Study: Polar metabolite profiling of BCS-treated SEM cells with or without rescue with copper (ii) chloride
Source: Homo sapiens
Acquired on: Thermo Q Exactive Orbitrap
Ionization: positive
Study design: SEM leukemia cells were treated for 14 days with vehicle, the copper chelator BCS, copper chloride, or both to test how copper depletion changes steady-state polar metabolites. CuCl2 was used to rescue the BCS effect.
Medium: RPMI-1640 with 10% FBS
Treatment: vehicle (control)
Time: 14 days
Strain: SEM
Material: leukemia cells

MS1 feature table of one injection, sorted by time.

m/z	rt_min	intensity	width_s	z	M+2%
328.162	9.65	4.2e5	7	-	-
421.109	9.65	3.4e5	7	-	-
375.089	9.65	2.1e5	7	-	-
151.112	9.65	1.6e5	82	-	-
75.055	9.65	1.1e5	16	-	-
270.148	9.67	7.3e5	31	-	-
122.071	9.67	2.1e5	31	-	-
353.095	9.67	2.0e5	7	-	-
120.056	9.67	1.8e5	28	-	-
91.054	9.67	1.2e5	37	-	-
487.072	9.70	1.7e5	10	-	-
73.065	9.70	9.9e4	148	-	-
86.096	9.72	7.0e5	15	-	-
264.047	9.72	6.2e5	35	-	-
307.575	9.72	3.7e5	7	-	-
71.073	9.72	3.2e5	15	-	-
91.783	9.72	2.4e5	9	-	-
138.091	9.72	2.1e5	21	-	-
366.023	9.72	1.8e5	16	-	-
549.091	9.72	1.6e5	9	-	-
117.070	9.72	1.5e5	22	-	-
118.065	9.72	1.1e5	9	-	-
71.072	9.72	9.6e4	13	-	-
300.006	9.72	9.5e4	7	-	-
182.866	9.75	6.3e5	19	-	-
185.293	9.75	5.8e5	21	-	-
378.122	9.75	4.2e5	9	-	-
191.164	9.75	3.8e5	757	-	-
371.130	9.75	3.6e5	7	-	-
390.102	9.75	2.9e5	7	-	-
156.042	9.75	2.9e5	16	-	-
572.184	9.75	2.8e5	7	-	-
449.086	9.75	2.6e5	12	-	-
80.973	9.75	2.4e5	10	-	-
428.020	9.75	2.0e5	41	-	-
211.169	9.75	1.5e5	27	-	-
175.090	9.75	1.3e5	30	-	-
169.086	9.75	1.2e5	72	-	-
166.026	9.75	1.1e5	15	-	-
109.101	9.75	1.0e5	55	-	-
331.001	9.77	3.4e5	879	-	-
176.055	9.77	2.8e5	12	-	-
516.151	9.77	1.7e5	15	-	-
297.134	9.77	1.6e5	33	-	-
367.157	9.80	5.8e5	9	-	-
207.059	9.80	3.8e5	16	-	-
136.060	9.80	3.0e5	12	-	-
582.208	9.80	2.6e5	6	-	-
144.065	9.80	2.4e5	16	-	-
213.160	9.80	2.0e5	514	-	-
280.162	9.80	1.5e5	21	-	-
152.128	9.80	1.3e5	103	-	-
263.049	9.82	6.4e5	22	-	-
184.089	9.82	5.9e5	18	-	-
294.054	9.82	4.3e5	285	-	-
162.076	9.82	3.7e5	31	-	-
680.473	9.82	1.7e5	40	-	-
247.088	9.82	1.3e5	46	-	-
112.076	9.82	9.8e4	7	-	-
88.039	9.85	3.3e5	21	-	-
80.973	9.85	2.7e5	4	-	-
220.081	9.85	2.3e5	24	-	-
358.366	9.85	1.6e5	27	-	-
281.139	9.85	1.4e5	16	-	-
345.105	9.85	1.3e5	9	-	-
302.243	9.85	1.1e5	42	-	-
202.977	9.85	9.2e4	30	-	-
103.131	9.85	9.0e4	12	-	-
398.080	9.87	2.5e5	7	-	-
116.034	9.87	2.3e5	21	-	-
748.093	9.87	1.9e5	12	-	-
121.045	9.87	1.2e5	16	-	-
142.123	9.87	9.9e4	64	-	-
74.023	9.87	7.1e4	21	-	-
150.027	9.90	3.5e5	19	-	-
202.180	9.90	2.7e5	91	-	-
309.226	9.90	1.4e5	191	-	-
172.116	9.90	1.3e5	113	-	-
239.128	9.90	1.3e5	96	-	-
161.096	9.90	7.6e4	63	-	-
158.154	9.92	7.1e5	283	1	-
159.186	9.92	2.4e5	311	-	-
92.046	9.92	2.4e5	12	-	-
136.061	9.92	1.9e5	7	-	-
310.110	9.92	1.8e5	48	-	-
184.102	9.92	1.4e5	19	-	-
237.169	9.92	1.3e5	511	-	-
128.107	9.92	9.5e4	107	-	-
478.098	9.94	2.8e5	16	-	-
563.119	9.94	2.0e5	10	-	-
177.033	9.94	1.6e5	9	-	-
113.107	9.94	1.5e5	459	-	-
434.333	9.94	1.4e5	15	-	-
168.011	9.94	1.4e5	22	-	-
296.096	9.94	1.4e5	22	-	-
229.199	9.94	1.3e5	49	-	-
340.988	9.94	1.2e5	10	-	-
360.149	9.94	1.1e5	30	-	-
124.039	9.94	1.1e5	40	-	-
438.219	9.94	1.1e5	49	-	-
101.071	9.94	9.5e4	283	-	-
156.138	9.94	7.5e4	18	-	-
153.127	9.94	7.2e4	13	-	-
123.092	9.94	5.8e4	46	-	-
543.026	9.97	4.1e5	15	1	-
272.999	9.97	2.6e5	9	-	-
185.290	9.97	2.3e5	15	-	-
182.868	9.97	2.0e5	18	-	-
336.139	9.97	1.9e5	10	-	-
147.092	9.97	1.9e5	27	-	-
126.266	9.97	1.7e5	12	-	-
170.045	9.97	1.6e5	4	-	-
536.165	9.97	1.4e5	229	-	-
311.179	9.97	1.2e5	99	-	-
491.089	9.99	4.7e5	15	-	-
84.044	9.99	4.5e5	25	-	-
376.025	9.99	3.7e5	13	-	-
309.078	9.99	3.6e5	10	-	-
140.011	9.99	2.7e5	13	-	-
293.097	9.99	1.9e5	12	-	-
445.977	9.99	1.6e5	96	-	-
95.102	9.99	1.2e5	51	-	-
395.993	9.99	1.1e5	186	-	-
222.097	9.99	1.0e5	28	-	-
181.122	9.99	8.1e4	189	-	-
134.081	9.99	7.8e4	6	-	-
716.152	10.02	4.4e5	16	1	-
530.054	10.02	3.2e5	16	-	-
161.128	10.02	2.4e5	15	-	-
139.112	10.02	1.6e5	64	-	-
283.078	10.02	1.2e5	102	-	-
252.997	10.02	1.2e5	28	-	-
400.242	10.02	1.1e5	19	-	-
195.003	10.04	4.6e5	15	-	-
448.046	10.04	2.7e5	12	-	-
251.047	10.04	2.7e5	848	-	-
250.999	10.04	2.3e5	27	-	-
238.092	10.04	1.8e5	21	-	-
583.045	10.04	1.7e5	13	-	-
378.067	10.04	1.7e5	16	-	-
187.180	10.04	1.6e5	101	-	-
379.106	10.04	1.5e5	12	-	-
383.216	10.04	1.3e5	101	-	-
188.055	10.04	1.1e5	9	-	-
271.104	10.04	9.9e4	37	-	-
250.988	10.04	9.6e4	137	-	-
127.075	10.04	8.9e4	13	-	-
416.052	10.04	7.1e4	10	-	-
293.195	10.04	6.9e4	62	-	-
221.139	10.04	6.1e4	9	-	-
252.159	10.04	5.9e4	12	-	-
121.966	10.04	5.8e4	15	-	-
321.053	10.07	4.9e5	13	1	-
250.093	10.07	3.9e5	25	-	-
489.114	10.07	1.5e5	7	-	-
280.101	10.07	1.2e5	31	-	-
193.159	10.07	1.1e5	45	-	-
249.108	10.07	1.1e5	7	-	-
132.102	10.07	1.1e5	151	-	-
142.086	10.07	9.8e4	288	-	-
111.055	10.07	9.4e4	43	-	-
477.367	10.07	8.8e4	25	-	-
103.955	10.07	8.7e4	31	-	-
760.577	10.07	7.5e4	10	-	-
118.123	10.07	7.4e4	12	-	-
119.085	10.07	7.3e4	15	-	-
72.081	10.07	7.2e4	21	-	-
263.087	10.09	6.3e5	13	-	-
205.082	10.09	5.2e5	10	-	-
150.027	10.09	2.9e5	522	-	-
245.077	10.09	2.1e5	27	-	-
190.107	10.09	1.3e5	261	-	-
365.104	10.09	9.3e4	22	-	-
277.054	10.09	9.2e4	28	-	-
235.056	10.09	8.9e4	24	-	-
142.050	10.09	8.4e4	46	-	-
279.093	10.09	8.2e4	69	-	-
133.101	10.09	5.6e4	13	-	-
146.980	10.12	5.9e5	149	-	-
255.009	10.12	2.2e5	24	-	-
178.071	10.12	1.5e5	12	-	-
218.066	10.12	1.0e5	36	-	-
416.091	10.12	9.6e4	13	-	-
428.082	10.12	8.6e4	10	-	-
72.044	10.12	8.3e4	16	-	-
131.086	10.12	8.1e4	19	-	-
279.180	10.12	7.5e4	22	-	-
158.118	10.12	7.5e4	279	-	-
253.155	10.12	5.7e4	9	-	-
227.200	10.12	5.5e4	30	-	-
233.026	10.14	6.9e5	12	-	-
120.065	10.14	6.1e5	18	-	-
174.040	10.14	2.2e5	16	-	-
347.096	10.14	1.7e5	12	-	-
278.086	10.14	1.5e5	19	-	-
399.109	10.14	1.5e5	9	-	-
206.066	10.14	1.3e5	34	-	-
129.147	10.14	9.5e4	87	-	-
325.042	10.14	9.2e4	6	-	-
121.028	10.14	8.9e4	453	-	-
198.149	10.14	8.8e4	147	-	-
436.065	10.14	8.5e4	9	-	-
269.026	10.14	7.8e4	6	-	-
172.061	10.14	7.8e4	13	-	-
157.122	10.14	7.2e4	113	-	-
146.045	10.14	7.0e4	15	-	-
236.076	10.17	3.6e5	40	-	-
264.071	10.17	1.8e5	13	-	-
174.998	10.17	1.5e5	22	-	-
480.073	10.17	1.2e5	16	-	-
506.013	10.17	9.1e4	24	-	-
315.058	10.17	8.8e4	6	-	-
228.050	10.17	7.9e4	12	-	-
203.062	10.17	7.7e4	39	-	-
664.454	10.17	7.1e4	36	-	-
252.144	10.17	6.9e4	19	-	-
179.064	10.17	6.3e4	420	-	-
450.017	10.19	4.6e5	16	-	-
307.063	10.19	1.9e5	16	-	-
212.043	10.19	1.8e5	9	-	-
208.081	10.19	1.4e5	28	-	-
410.021	10.19	1.4e5	18	-	-
247.044	10.19	1.3e5	12	-	-
332.044	10.19	1.3e5	22	-	-
191.128	10.19	1.2e5	513	-	-
414.977	10.19	9.7e4	21	-	-
338.034	10.19	9.0e4	21	-	-
813.130	10.19	8.6e4	9	-	-
642.029	10.19	8.5e4	7	-	-
127.112	10.19	7.5e4	500	-	-
166.086	10.19	6.9e4	13	-	-
171.101	10.19	6.8e4	31	-	-
198.185	10.19	6.8e4	90	-	-
506.256	10.19	6.7e4	94	-	-
112.039	10.19	6.4e4	27	-	-
350.107	10.19	6.1e4	12	-	-
405.008	10.22	3.7e5	12	-	-
791.148	10.22	1.5e5	12	-	-
190.071	10.22	1.5e5	33	-	-
260.053	10.22	1.3e5	9	-	-
258.061	10.22	1.3e5	22	-	-
90.055	10.22	1.2e5	115	-	-
263.076	10.22	1.2e5	21	-	-
418.004	10.22	1.2e5	18	-	-
248.076	10.22	1.2e5	27	-	-
214.099	10.22	9.2e4	25	-	-
302.107	10.22	7.9e4	15	-	-
198.040	10.22	7.3e4	13	-	-
100.039	10.22	7.0e4	21	-	-
681.477	10.22	6.9e4	47	-	-
148.080	10.22	6.9e4	18	-	-
134.118	10.24	5.6e5	24	-	-
625.111	10.24	3.9e5	12	1	-
191.066	10.24	3.2e5	18	-	-
190.199	10.24	3.1e5	61	-	-
422.035	10.24	2.3e5	12	-	-
168.065	10.24	2.0e5	10	-	-
646.041	10.24	1.9e5	10	-	-
426.989	10.24	1.0e5	12	-	-
255.065	10.24	9.2e4	9	-	-
290.087	10.24	7.0e4	9	-	-
267.084	10.24	6.8e4	24	-	-
284.032	10.24	6.5e4	31	-	-
208.169	10.24	5.9e4	15	-	-
144.066	10.26	4.7e5	12	-	-
276.118	10.26	3.8e5	13	-	-
652.049	10.26	3.3e5	15	1	-
322.016	10.26	2.9e5	16	-	-
342.102	10.26	1.4e5	21	-	-
126.055	10.26	1.3e5	12	-	-
185.056	10.26	1.2e5	12	-	-
351.091	10.26	1.1e5	19	-	-
472.128	10.26	9.5e4	25	-	-
337.000	10.26	7.1e4	18	-	-
277.200	10.26	6.6e4	110	-	-
375.091	10.26	6.4e4	53	-	-
127.123	10.26	6.1e4	12	-	-
200.128	10.26	5.8e4	45	-	-
179.107	10.26	5.5e4	18	-	-
615.149	10.29	3.2e5	10	-	-
200.056	10.29	1.4e5	39	-	-
360.112	10.29	1.2e5	22	-	-
441.269	10.29	9.4e4	15	-	-
236.998	10.29	7.6e4	28	-	-
116.107	10.29	7.0e4	81	-	-
616.070	10.29	6.4e4	7	-	-
96.044	10.29	6.0e4	26	-	-
233.066	10.31	2.2e5	12	-	-
324.058	10.31	1.9e5	10	-	-
365.067	10.31	1.7e5	36	-	-
215.055	10.31	1.4e5	10	-	-
290.269	10.31	1.2e5	43	-	-
235.154	10.31	8.8e4	163	-	-
173.165	10.31	7.9e4	79	-	-
156.138	10.31	6.7e4	60	-	-
179.128	10.31	6.0e4	18	-	-
130.123	10.34	1.0e5	203	-	-
139.087	10.34	9.6e4	21	-	-
188.129	10.34	9.4e4	491	-	-
445.382	10.34	9.0e4	30	-	-
965.094	10.34	7.4e4	11	-	-
313.175	10.34	6.8e4	150	-	-
155.034	10.34	5.5e4	17	-	-
235.092	10.36	1.9e5	15	-	-
277.139	10.36	1.5e5	11	-	-
171.040	10.36	6.6e4	8	-	-
156.987	10.36	6.4e4	28	-	-
231.097	10.39	6.6e5	14	1	-
251.041	10.39	1.6e5	15	-	-
187.071	10.39	1.3e5	11	-	-
248.042	10.39	1.0e5	15	-	-
291.949	10.41	1.8e5	14	-	-
364.091	10.41	1.2e5	12	-	-
453.033	10.41	1.1e5	11	-	-
284.097	10.41	9.3e4	26	-	-
257.077	10.41	6.7e4	9	-	-
131.086	10.41	5.7e4	20	-	-
231.011	10.44	3.5e5	23	-	-
271.027	10.44	1.9e5	15	-	-
289.053	10.44	1.9e5	12	-	-
209.003	10.44	1.2e5	14	-	-
254.087	10.44	1.2e5	33	-	-
190.993	10.44	9.8e4	12	-	-
332.976	10.44	8.0e4	11	-	-
197.153	10.44	5.5e4	15	-	-
164.055	10.47	2.9e5	23	-	-
757.081	10.47	2.4e5	11	-	-
89.115	10.47	9.3e4	98	-	-
426.123	10.47	6.3e4	44	-	-
137.046	10.47	6.1e4	8	-	-
262.103	10.49	2.2e5	24	-	-
349.053	10.49	6.8e4	9	-	-
268.103	10.52	8.6e4	26	-	-
396.914	10.52	7.0e4	15	-	-
221.077	10.54	3.6e5	14	-	-
269.077	10.54	2.2e5	11	-	-
232.140	10.54	1.9e5	15	-	-
391.960	10.57	9.7e4	42	-	-
243.059	10.57	6.0e4	9	-	-
329.047	10.57	5.9e4	36	-	-
119.086	10.57	5.9e4	21	-	-
527.158	10.59	6.6e4	24	-	-
266.027	10.59	5.5e4	8	-	-
357.055	10.62	2.9e5	11	-	-
146.165	10.62	2.4e5	30	-	-
393.102	10.62	1.2e5	14	-	-
433.094	10.62	7.5e4	36	-	-
229.032	10.62	6.1e4	14	-	-
136.105	10.62	6.0e4	211	-	-
207.061	10.64	5.5e5	18	-	-
241.032	10.64	2.4e5	14	-	-
259.042	10.64	1.9e5	14	-	-
244.067	10.64	1.3e5	15	-	-
355.062	10.64	1.1e5	12	-	-
383.102	10.64	9.4e4	12	-	-
260.044	10.64	9.0e4	14	-	-
380.047	10.64	8.8e4	9	-	-
399.079	10.64	7.8e4	8	-	-
324.058	10.64	7.1e4	18	-	-
373.074	10.64	6.4e4	57	-	-
246.061	10.64	5.9e4	30	-	-
128.034	10.67	5.5e5	12	-	-
290.145	10.67	4.9e5	11	-	-
281.029	10.67	4.8e5	11	-	-
248.087	10.67	2.9e5	11	-	-
250.051	10.67	2.5e5	20	-	-
475.094	10.67	2.2e5	15	-	-
391.101	10.67	1.7e5	8	-	-
302.070	10.67	1.6e5	11	-	-
301.052	10.67	1.5e5	15	-	-
415.083	10.67	1.3e5	15	-	-
419.079	10.67	1.1e5	17	-	-
261.121	10.67	1.1e5	20	-	-
306.029	10.67	8.9e4	9	-	-
198.097	10.67	8.9e4	11	-	-
253.032	10.67	7.4e4	12	-	-
399.047	10.67	6.8e4	14	-	-
145.061	10.67	6.5e4	17	-	-
264.055	10.67	6.4e4	9	-	-
386.145	10.67	6.4e4	6	-	-
172.024	10.67	6.3e4	8	-	-
146.045	10.67	6.3e4	8	-	-
333.021	10.67	5.9e4	9	-	-
111.117	10.67	5.7e4	45	-	-
319.160	10.67	5.6e4	8	-	-
198.040	10.67	5.6e4	8	-	-
343.063	10.67	5.6e4	9	-	-
230.066	10.69	6.8e5	53	1	-
307.026	10.69	3.4e5	12	-	-
317.047	10.69	2.9e5	15	-	-
383.115	10.69	2.9e5	8	-	-
385.002	10.69	1.8e5	11	-	-
431.078	10.69	1.6e5	21	-	-
391.085	10.69	1.6e5	39	-	-
222.982	10.69	1.5e5	20	-	-
398.057	10.69	1.4e5	11	-	-
219.026	10.69	1.2e5	6	-	-
243.026	10.69	9.4e4	15	-	-
403.013	10.69	9.3e4	12	-	-
269.027	10.69	9.0e4	12	-	-
